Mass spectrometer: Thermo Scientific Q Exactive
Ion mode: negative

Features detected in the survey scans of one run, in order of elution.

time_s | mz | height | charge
798 | 249.987 | 5.4e4 | -
798 | 227.065 | 5.4e4 | -
798 | 245.997 | 4.9e4 | -
799 | 203.029 | 1.2e5 | -
799 | 334.178 | 3.7e4 | -
801 | 203.023 | 8.3e4 | -
801 | 245.967 | 6.2e4 | -
801 | 173.082 | 5.3e4 | -
801 | 191.056 | 4.5e4 | -
802 | 223.985 | 1.1e5 | -
802 | 267.058 | 6.3e4 | -
802 | 289.040 | 4.2e4 | -
802 | 159.023 | 3.8e4 | -
804 | 72.009 | 4.4e5 | -
804 | 245.076 | 4.2e5 | 1
804 | 159.971 | 7.3e4 | -
804 | 279.998 | 5.8e4 | -
804 | 115.004 | 5.1e4 | -
804 | 159.993 | 4.2e4 | -
804 | 200.023 | 3.7e4 | -
805 | 290.119 | 3.7e5 | -
805 | 278.001 | 3.4e5 | -
805 | 144.028 | 1.7e5 | -
805 | 166.036 | 6.1e4 | -
805 | 203.961 | 6.0e4 | -
805 | 320.048 | 6.0e4 | -
806 | 129.056 | 4.1e5 | -
806 | 208.020 | 1.6e5 | -
806 | 231.982 | 1.0e5 | -
806 | 188.018 | 9.1e4 | -
806 | 253.042 | 8.5e4 | -
806 | 275.024 | 6.6e4 | -
806 | 105.032 | 6.2e4 | -
806 | 114.020 | 6.2e4 | -
806 | 191.069 | 5.0e4 | -
808 | 189.013 | 3.8e5 | -
808 | 458.192 | 6.3e4 | -
808 | 236.971 | 5.9e4 | -
808 | 333.060 | 4.1e4 | -
808 | 279.000 | 3.8e4 | -
809 | 214.049 | 3.5e5 | -
809 | 162.893 | 2.5e5 | -
809 | 104.070 | 2.3e5 | -
809 | 159.894 | 1.7e5 | -
809 | 300.193 | 1.4e5 | -
809 | 234.872 | 1.2e5 | -
809 | 161.894 | 9.5e4 | -
809 | 118.092 | 5.6e4 | -
809 | 268.042 | 4.8e4 | -
809 | 248.013 | 4.7e4 | -
809 | 123.989 | 3.7e4 | -
811 | 240.871 | 2.2e5 | -
811 | 160.893 | 1.6e5 | -
811 | 90.971 | 1.6e5 | -
811 | 156.895 | 1.4e5 | -
811 | 237.871 | 1.4e5 | -
811 | 238.870 | 1.3e5 | -
811 | 239.872 | 8.1e4 | -
811 | 158.893 | 7.6e4 | -
811 | 242.873 | 7.3e4 | -
811 | 102.020 | 4.4e4 | -
812 | 316.117 | 3.9e5 | 1
812 | 132.982 | 2.2e5 | -
812 | 242.080 | 1.8e5 | -
812 | 164.895 | 9.6e4 | -
812 | 171.006 | 5.6e4 | -
814 | 106.041 | 2.6e5 | -
814 | 236.871 | 7.8e4 | -
814 | 202.026 | 7.5e4 | -
814 | 346.056 | 6.3e4 | -
815 | 114.934 | 4.4e5 | -
815 | 118.927 | 2.4e5 | -
815 | 140.963 | 9.4e4 | -
815 | 194.819 | 9.1e4 | -
815 | 130.040 | 8.3e4 | -
815 | 116.032 | 5.9e4 | -
815 | 92.975 | 5.3e4 | -
815 | 350.861 | 4.6e4 | -
815 | 161.914 | 4.3e4 | -
815 | 132.030 | 4.1e4 | -
815 | 234.959 | 3.8e4 | -
817 | 407.090 | 1.6e5 | -
817 | 237.953 | 8.9e4 | -
818 | 194.993 | 6.7e4 | -
819 | 226.103 | 5.5e4 | -
822 | 116.032 | 4.7e4 | -
822 | 240.014 | 4.3e4 | -
824 | 141.071 | 8.8e4 | -
824 | 130.135 | 7.7e4 | -
824 | 239.134 | 6.4e4 | -
824 | 280.043 | 5.4e4 | -
824 | 116.112 | 5.3e4 | -
824 | 165.050 | 4.5e4 | -
827 | 366.963 | 8.7e4 | -
827 | 388.024 | 3.9e4 | -
828 | 120.012 | 2.1e5 | -
828 | 354.958 | 1.6e5 | -
828 | 300.991 | 1.3e5 | -
828 | 343.002 | 1.0e5 | -
828 | 501.023 | 9.1e4 | -
828 | 237.953 | 5.0e4 | -
828 | 276.973 | 4.7e4 | -
829 | 161.046 | 4.4e5 | 1
829 | 106.041 | 2.5e5 | -
829 | 278.982 | 2.3e5 | -
829 | 284.099 | 1.8e5 | -
829 | 215.033 | 1.2e5 | -
829 | 298.115 | 1.0e5 | -
829 | 286.178 | 8.5e4 | -
829 | 125.024 | 8.4e4 | -
829 | 99.009 | 8.4e4 | -
829 | 240.016 | 7.8e4 | -
829 | 86.025 | 6.9e4 | -
829 | 283.030 | 5.8e4 | -
829 | 151.985 | 5.7e4 | -
829 | 201.038 | 5.5e4 | -
829 | 544.986 | 5.2e4 | -
831 | 356.953 | 7.4e4 | -
831 | 523.004 | 6.8e4 | -
835 | 229.094 | 3.2e5 | -
835 | 96.977 | 1.9e5 | -
835 | 615.156 | 9.1e4 | -
835 | 593.173 | 8.0e4 | -
835 | 116.035 | 5.1e4 | -
837 | 352.146 | 3.2e5 | -
837 | 415.142 | 2.3e5 | -
837 | 412.167 | 1.7e5 | -
837 | 389.126 | 1.5e5 | -
837 | 335.139 | 1.5e5 | -
837 | 435.153 | 1.4e5 | -
837 | 458.192 | 9.8e4 | -
837 | 471.085 | 7.2e4 | -
837 | 495.174 | 6.3e4 | -
837 | 251.076 | 5.5e4 | -
837 | 472.208 | 5.2e4 | -
837 | 391.123 | 4.5e4 | -
837 | 418.150 | 4.4e4 | -
837 | 228.090 | 4.4e4 | -
837 | 355.154 | 4.4e4 | -
837 | 453.075 | 4.2e4 | -
837 | 311.097 | 3.8e4 | -
838 | 375.132 | 7.0e4 | -
840 | 351.143 | 3.7e4 | -
844 | 116.035 | 5.0e4 | -
845 | 121.014 | 6.6e4 | -
847 | 94.951 | 1.0e5 | -
851 | 94.951 | 8.7e4 | -
851 | 140.964 | 8.0e4 | -
851 | 130.041 | 5.3e4 | -
853 | 95.010 | 1.1e5 | -
853 | 116.112 | 3.9e4 | -
856 | 156.999 | 9.9e4 | -
860 | 156.999 | 9.8e4 | -
862 | 116.035 | 4.9e4 | -
863 | 313.172 | 2.4e5 | 1
863 | 94.951 | 1.1e5 | -
863 | 140.963 | 8.6e4 | -
870 | 244.130 | 8.9e4 | -
870 | 340.924 | 4.4e4 | -
872 | 94.951 | 1.1e5 | -
872 | 156.999 | 9.6e4 | -
872 | 140.963 | 8.5e4 | -
872 | 154.940 | 3.8e4 | -
875 | 174.955 | 8.0e4 | -
875 | 107.036 | 4.3e4 | -
876 | 106.041 | 2.9e5 | 1
878 | 95.010 | 1.1e5 | -
879 | 198.954 | 6.9e4 | -
879 | 121.014 | 6.0e4 | -
879 | 258.921 | 4.3e4 | -
882 | 99.009 | 4.0e4 | -
884 | 94.951 | 1.1e5 | -
884 | 140.964 | 8.4e4 | -
884 | 130.040 | 5.0e4 | -
887 | 156.999 | 9.5e4 | -
887 | 155.947 | 8.1e4 | -
887 | 276.932 | 5.1e4 | -
888 | 94.951 | 8.3e4 | -
888 | 134.973 | 6.3e4 | -
892 | 341.178 | 1.6e5 | -
892 | 116.035 | 4.5e4 | -
894 | 196.994 | 2.4e5 | -
894 | 95.010 | 1.1e5 | -
894 | 141.070 | 8.6e4 | -
894 | 130.135 | 5.1e4 | -
894 | 280.958 | 4.1e4 | -
895 | 174.955 | 9.0e4 | -
897 | 232.979 | 1.7e5 | -
897 | 173.957 | 1.5e5 | -
898 | 232.925 | 1.5e5 | -
898 | 94.951 | 1.1e5 | -
898 | 140.964 | 8.4e4 | -
900 | 313.172 | 2.1e5 | 1
900 | 96.985 | 6.7e4 | -
901 | 130.040 | 5.0e4 | -
901 | 194.940 | 4.8e4 | -
902 | 94.951 | 9.6e4 | -
903 | 144.975 | 6.8e4 | -
904 | 156.944 | 5.3e4 | -
905 | 130.041 | 3.8e4 | -
